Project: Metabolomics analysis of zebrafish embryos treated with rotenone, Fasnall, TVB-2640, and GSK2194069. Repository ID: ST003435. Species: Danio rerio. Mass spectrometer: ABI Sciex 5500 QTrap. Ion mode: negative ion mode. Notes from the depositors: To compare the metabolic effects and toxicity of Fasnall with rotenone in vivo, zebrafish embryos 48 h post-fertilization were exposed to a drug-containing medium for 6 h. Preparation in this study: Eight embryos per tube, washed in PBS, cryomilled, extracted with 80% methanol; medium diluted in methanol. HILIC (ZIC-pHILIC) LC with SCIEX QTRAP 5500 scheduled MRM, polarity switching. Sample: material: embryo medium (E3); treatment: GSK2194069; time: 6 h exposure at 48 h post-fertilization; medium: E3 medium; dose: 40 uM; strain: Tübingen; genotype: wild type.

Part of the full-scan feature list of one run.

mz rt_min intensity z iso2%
227.202 0.71 1.7e3 - -
227.202 1.34 4.4e3 - -
253.217 1.36 8.7e3 - -
255.230 1.39 1.6e4 - -
269.249 1.44 2.7e3 - -
143.108 1.50 5.9e4 - -
227.202 2.30 1.7e3 - -
88.052 2.47 8.5e3 - -
73.030 2.66 4.2e4 - -
71.014 3.01 1.6e3 - -
87.009 3.04 1.4e5 - -
59.015 3.08 7.4e4 - -
59.014 3.34 6.3e5 - -
62.033 3.44 1.8e6 - -
44.998 3.72 1.5e6 - -
120.012 4.83 2.6e4 - -
87.009 5.05 9.3e2 - -
120.012 5.50 1.6e4 - -
78.960 5.64 1.3e2 - -
120.012 5.71 5.6e4 - -
128.035 5.98 1.8e2 - -
120.012 6.03 4.7e4 - -
99.009 6.06 4.2e3 - -
102.056 6.23 4.6e3 - -
88.040 6.42 1.1e3 - -
128.035 6.58 4.3e2 - -
120.012 6.69 2.3e4 - -
99.009 6.72 2.1e3 - -
73.033 7.07 5.5e3 - -
120.012 7.10 1.9e4 - -
120.012 7.16 1.1e4 - -
71.014 7.19 3.3e3 - -
71.014 7.46 2.8e3 - -
71.014 7.59 3.1e3 - -
115.004 7.62 9.7e3 - -
173.009 8.07 1.8e3 - -
111.009 8.17 1.5e4 - -
111.009 8.44 1.7e4 - -
71.014 8.44 3.0e3 - -
87.009 8.54 1.7e3 - -
173.009 9.68 4.8e3 - -
